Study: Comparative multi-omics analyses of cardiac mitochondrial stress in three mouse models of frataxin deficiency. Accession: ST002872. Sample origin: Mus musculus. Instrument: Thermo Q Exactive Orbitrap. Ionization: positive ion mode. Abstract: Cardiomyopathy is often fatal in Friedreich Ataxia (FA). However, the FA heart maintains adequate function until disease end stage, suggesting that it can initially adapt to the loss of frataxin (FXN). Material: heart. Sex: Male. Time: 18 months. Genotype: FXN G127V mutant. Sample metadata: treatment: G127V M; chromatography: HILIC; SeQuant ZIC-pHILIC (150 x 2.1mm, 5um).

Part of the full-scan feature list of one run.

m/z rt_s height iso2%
192.123 495 4.2e5 -
165.051 499 4.0e6 -
184.064 499 6.6e5 4
146.165 499 4.4e5 -
194.118 499 4.2e5 -
118.086 502 7.1e6 -
124.087 502 4.9e5 -
241.155 503 7.0e6 1
170.092 503 2.7e6 2
160.097 504 3.6e6 -
104.107 504 3.2e6 -
72.081 504 3.7e5 -
255.065 504 3.6e5 -
205.118 504 3.5e5 -
284.099 504 3.4e5 -
116.071 505 1.4e7 -
168.102 506 4.1e5 -
104.107 508 1.5e7 -
165.051 513 4.3e6 -
223.058 514 4.2e5 -
104.107 515 2.8e7 -
206.078 515 2.7e6 -
229.155 516 7.6e7 1
83.060 516 4.9e6 -
251.137 516 6.0e5 -
230.152 516 5.5e5 -
241.050 519 1.7e6 -
225.072 519 7.2e5 -
167.048 519 6.2e5 -
222.055 520 4.6e6 -
105.110 520 1.2e6 -
200.023 520 6.4e5 -
229.145 520 4.1e5 -
140.002 521 7.1e5 -
83.060 523 5.1e6 -
222.005 523 8.2e5 -
181.028 524 8.1e6 -
162.104 524 1.2e6 -
208.075 524 3.9e5 -
162.102 528 7.1e5 -
162.112 530 3.4e8 1
184.094 530 3.0e6 -
160.133 531 2.1e7 1
161.137 531 1.8e6 -
163.110 531 1.3e6 -
321.238 531 6.2e5 -
301.107 531 4.3e5 -
323.218 532 3.3e6 2
162.119 532 2.4e6 -
104.107 535 4.6e7 -
146.118 535 1.6e7 1
83.060 535 5.0e6 -
114.066 535 4.9e6 -
265.212 535 3.9e6 -
95.060 535 5.0e5 -
104.107 537 5.7e7 -
243.183 537 3.5e5 -
105.110 540 3.4e6 -
182.081 540 2.4e6 -
123.055 540 1.7e6 -
140.002 540 6.4e5 -
124.076 540 4.5e5 -
118.086 541 1.3e6 -
317.079 541 3.6e5 -
136.076 541 3.4e5 -
122.076 542 1.4e6 -
204.072 544 1.9e6 -
81.045 544 1.3e6 -
281.102 544 3.7e5 -
245.098 544 3.5e5 -
122.081 545 2.1e8 1
261.076 545 2.1e6 -
220.049 545 1.4e6 -
341.123 545 1.2e6 -
226.054 545 9.5e5 -
265.124 545 9.2e5 -
242.031 545 5.5e5 -
302.052 545 5.4e5 -
325.146 545 4.6e5 -
123.084 546 9.8e6 1
104.071 546 5.4e6 -
122.086 547 1.7e6 88
122.085 547 1.7e6 91
136.062 547 1.6e6 -
122.087 547 7.2e5 -
102.128 547 5.5e5 -
122.074 547 5.1e5 -
357.213 549 6.2e6 2
165.051 549 4.0e6 -
212.095 549 3.7e6 5
333.169 549 8.9e5 3
251.141 549 8.4e5 -
146.165 549 6.8e5 -
247.167 549 5.8e5 -
139.018 549 4.1e5 -
180.044 549 3.8e5 -
195.032 550 4.9e5 -
83.060 552 3.8e6 -
170.092 554 3.0e6 1
86.096 556 6.1e5 -
118.086 557 2.7e6 -
126.103 557 2.3e6 -
175.108 559 4.8e5 -
83.060 560 3.5e6 -
136.062 560 1.3e6 -
176.128 565 1.6e6 -
136.062 572 1.4e6 -
132.102 572 1.3e6 -
106.086 573 1.6e6 -
252.144 574 3.7e5 -
124.087 576 3.6e5 -
262.129 582 4.0e6 -
171.113 582 3.7e5 -
90.055 585 8.8e5 -
132.067 585 8.4e5 -
176.041 586 3.5e5 -
280.092 587 1.7e6 -
350.102 587 5.4e5 -
114.066 590 6.8e6 -
83.060 590 4.2e6 -
241.130 590 9.0e5 -
132.071 591 3.0e6 -
809.406 591 3.8e5 -
651.319 591 3.7e5 -
204.123 592 2.4e6 -
132.067 592 1.7e6 -
229.155 592 9.9e5 -
268.104 592 5.1e5 -
249.156 592 4.5e5 -
258.110 593 2.6e7 1
133.074 593 6.8e6 -
83.060 593 4.4e6 -
389.179 593 2.9e6 2
253.061 593 4.8e5 -
132.057 593 3.8e5 -
72.055 595 3.8e5 -
154.059 596 3.6e6 -
136.048 596 1.2e6 -
132.088 596 9.0e5 -
263.135 596 7.4e5 -
271.071 596 4.5e5 -
918.495 596 4.4e5 -
852.960 596 3.8e5 -
122.081 597 5.4e6 -
394.216 597 9.2e5 -
255.094 597 4.4e5 -
87.079 597 4.1e5 -
132.077 598 7.5e8 -
263.146 598 9.6e7 -
133.080 598 3.2e7 1
525.286 598 9.1e6 4
90.055 598 6.6e6 -
264.143 598 1.8e6 -
656.355 598 1.3e6 -
133.074 599 7.5e6 -
115.050 599 4.4e5 -
787.425 601 1.1e6 -
72.055 601 3.6e5 -
132.081 602 4.7e6 -
83.060 602 4.3e6 -
123.055 602 1.8e6 -
81.045 602 1.3e6 -
265.151 602 7.0e5 -
263.158 602 4.9e5 -
853.461 602 3.4e5 -
136.062 603 1.8e6 -
132.085 603 1.2e6 -
115.070 604 2.0e6 -
132.094 606 3.7e5 -
114.066 608 4.4e7 -
90.055 608 1.6e7 1
230.096 608 8.6e6 -
361.165 608 2.5e6 -
186.106 608 2.1e6 5
416.197 608 7.7e5 -
245.107 608 6.8e5 -
102.055 608 4.6e5 -
115.063 608 4.5e5 -
343.164 608 4.5e5 -
678.337 608 3.9e5 -
754.374 608 3.6e5 -
120.066 609 4.9e6 -
285.128 609 1.3e6 -
190.130 609 3.6e5 -
90.055 610 1.4e7 1
115.070 610 2.0e6 -
114.091 610 9.1e5 -
383.147 612 4.3e5 -
232.092 612 3.4e5 -
262.128 613 3.3e7 1
118.086 613 1.5e6 -
110.027 613 1.0e6 -
131.082 613 5.3e5 -
146.092 614 8.7e5 -
252.078 614 8.5e5 -
178.059 615 8.6e5 -
247.058 617 2.1e6 -
123.055 617 1.7e6 -
133.074 617 1.7e6 -
269.040 617 6.9e5 -
